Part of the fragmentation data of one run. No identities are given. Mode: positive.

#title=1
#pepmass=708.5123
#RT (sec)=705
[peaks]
551.3315 [999]
607.3915 [831]
495.2650 [703]
663.4585 [487]
552.3326 [351]
664.4544 [275]
608.3972 [238]
496.2726 [180]
439.2094 [155]
609.4089 [73]
553.3411 [51]
665.4634 [49]
607.3179 [46]
497.2671 [43]
663.3961 [41]
END

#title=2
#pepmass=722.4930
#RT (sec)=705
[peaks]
551.3310 [999]
607.3934 [843]
495.2666 [572]
663.4514 [561]
685.4366 [509]
552.3333 [349]
664.4633 [308]
608.3986 [293]
496.2737 [221]
553.3401 [112]
439.2215 [99]
609.4070 [87]
665.4686 [81]
551.2332 [54]
497.3010 [52]
663.3661 [46]
686.4338 [43]
497.2625 [33]
END

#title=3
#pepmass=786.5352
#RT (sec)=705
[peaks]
124.0859 [999]
184.0735 [454]
607.3903 [182]
551.3279 [178]
125.0837 [128]
608.4014 [121]
663.4631 [110]
663.4345 [94]
495.2677 [83]
122.0985 [72]
552.3259 [71]
123.0975 [66]
496.2717 [63]
664.4560 [62]
128.1095 [55]
185.0774 [42]
123.0579 [36]
146.9780 [31]
END

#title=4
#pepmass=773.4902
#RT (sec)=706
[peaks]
715.5312 [999]
184.0732 [326]
716.5427 [322]
717.5308 [226]
113.1090 [199]
113.0714 [170]
405.1810 [143]
109.0792 [125]
607.3887 [113]
80.9480 [104]
110.0723 [95]
111.0901 [93]
685.4403 [79]
165.0848 [71]
334.2073 [71]
715.4303 [70]
551.3344 [69]
608.3875 [68]
END

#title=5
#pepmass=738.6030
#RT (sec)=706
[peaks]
383.3306 [999]
384.3312 [432]
607.3933 [140]
551.3127 [95]
184.0716 [87]
204.0542 [72]
299.0711 [68]
194.0922 [65]
735.5569 [57]
552.3185 [52]
END

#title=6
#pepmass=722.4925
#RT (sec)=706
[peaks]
551.3276 [999]
607.3900 [933]
495.2648 [857]
685.4338 [637]
663.4541 [539]
608.3936 [385]
552.3284 [326]
664.4544 [232]
496.2679 [190]
609.3970 [106]
439.2040 [78]
665.4572 [74]
553.3349 [51]
497.2654 [50]
686.4396 [41]
551.2092 [31]
END

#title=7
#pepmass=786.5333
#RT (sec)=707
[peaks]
124.0867 [999]
184.0724 [331]
663.4523 [210]
607.3882 [203]
125.0868 [182]
551.3331 [165]
123.0915 [119]
608.3895 [101]
122.0986 [99]
495.2595 [81]
664.4633 [58]
496.2719 [49]
552.3229 [46]
609.3998 [39]
665.4503 [37]
553.3382 [30]
END

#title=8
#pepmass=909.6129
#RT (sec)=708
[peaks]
247.1654 [999]
124.0855 [599]
248.1737 [153]
125.0924 [88]
685.4348 [75]
245.1169 [54]
907.7151 [51]
439.3437 [48]
613.4720 [45]
206.1477 [44]
189.1120 [43]
214.9698 [43]
249.1809 [42]
124.0627 [40]
END

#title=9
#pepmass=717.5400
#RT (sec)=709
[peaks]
717.5428 [999]
715.5273 [655]
335.2167 [359]
333.2044 [315]
334.2091 [200]
715.4452 [151]
495.2697 [118]
405.3110 [89]
369.3484 [63]
349.1667 [61]
551.3271 [57]
607.3734 [54]
495.2223 [51]
333.1364 [47]
405.2770 [45]
336.2217 [43]
663.4465 [42]
END

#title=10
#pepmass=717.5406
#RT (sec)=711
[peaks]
717.5380 [999]
715.5255 [369]
335.2184 [284]
333.1996 [262]
551.3321 [76]
336.2210 [70]
184.0699 [65]
607.4083 [62]
601.5071 [50]
406.3101 [46]
333.1441 [42]
351.2144 [39]
405.3169 [38]
80.9497 [38]
END

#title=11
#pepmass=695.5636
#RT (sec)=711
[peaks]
383.3314 [999]
384.3314 [267]
383.2930 [210]
369.3509 [69]
160.1243 [66]
196.8721 [64]
273.2504 [59]
135.1137 [58]
635.4422 [55]
END

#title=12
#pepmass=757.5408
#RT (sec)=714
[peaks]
184.0727 [999]
390.1926 [142]
391.2157 [135]
757.5352 [104]
94.0642 [71]
703.5695 [71]
388.1761 [69]
389.1780 [68]
146.9746 [67]
715.5361 [59]
496.3480 [55]
393.2262 [52]
415.0174 [52]
495.2653 [52]
206.1915 [48]
537.2947 [47]
142.9376 [45]
216.1759 [45]
END

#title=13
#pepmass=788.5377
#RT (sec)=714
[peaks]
184.0739 [999]
124.0869 [445]
607.3911 [146]
786.5941 [87]
185.0798 [66]
551.3358 [64]
125.0000 [54]
155.0338 [49]
250.8106 [44]
264.2673 [42]
266.2758 [42]
665.3668 [40]
148.9816 [39]
664.4153 [38]
END

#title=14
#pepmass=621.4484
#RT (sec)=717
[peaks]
540.0244 [999]
558.0266 [866]
477.9776 [632]
351.9474 [430]
157.0074 [411]
583.0210 [405]
251.0972 [392]
END

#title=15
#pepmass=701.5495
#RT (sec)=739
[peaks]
701.5515 [999]
333.2051 [799]
315.1917 [404]
334.2044 [167]
316.1930 [135]
683.5483 [81]
369.3528 [70]
317.2020 [69]
394.1550 [57]
336.2176 [52]
370.3600 [50]
147.1285 [48]
184.0668 [48]
333.3852 [48]
331.1838 [45]
319.1480 [43]
356.0821 [43]
222.2206 [42]
END

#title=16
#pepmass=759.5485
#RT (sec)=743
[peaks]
184.0720 [999]
759.5516 [270]
391.2095 [199]
701.5577 [196]
389.1969 [144]
757.5336 [130]
315.1978 [117]
333.2032 [115]
392.2110 [67]
235.0953 [65]
390.1990 [61]
702.5518 [61]
757.5891 [57]
185.0719 [50]
701.4927 [48]
121.1053 [46]
96.9248 [45]
330.8943 [45]
END

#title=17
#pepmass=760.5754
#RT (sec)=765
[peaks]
184.0729 [999]
391.2062 [171]
701.5367 [107]
393.2293 [91]
389.1925 [88]
185.0841 [63]
642.5303 [63]
562.4469 [59]
333.1958 [57]
164.0069 [53]
700.5405 [49]
333.2453 [48]
END

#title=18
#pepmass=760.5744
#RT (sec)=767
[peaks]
184.0733 [999]
700.5416 [115]
757.5363 [115]
699.5168 [91]
369.3531 [86]
389.1908 [81]
391.2028 [75]
87.0417 [72]
758.5283 [71]
412.6715 [66]
701.5283 [66]
589.0007 [60]
80.9486 [58]
301.2212 [55]
212.1284 [52]
END

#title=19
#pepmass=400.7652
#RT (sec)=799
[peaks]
184.0732 [999]
185.0763 [150]
115.9663 [115]
124.9992 [68]
117.9587 [64]
256.0043 [59]
274.0078 [53]
184.0268 [52]
149.9883 [51]
208.0214 [45]
186.0729 [38]
258.0016 [35]
280.8924 [34]
212.0325 [33]
143.0865 [33]
354.8797 [33]
207.0682 [32]
171.0350 [32]
END

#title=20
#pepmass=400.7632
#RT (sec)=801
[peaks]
184.0716 [999]
255.9996 [236]
133.9726 [132]
117.9597 [122]
185.0757 [82]
115.9581 [73]
274.0126 [68]
214.9413 [52]
264.2620 [50]
149.9846 [47]
180.0294 [46]
212.0361 [43]
265.2692 [43]
262.2554 [42]
204.9689 [42]
284.8876 [41]
81.0693 [39]
258.0073 [37]
END

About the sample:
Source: Mus musculus
MS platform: maXis
Study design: Blood samples from antibiotic-treated mice were profiled by mass spectrometry.
Material: blood
Method: maXis qTOF
Dataset: Antibiotic Mice blood 2.11.19
Accession: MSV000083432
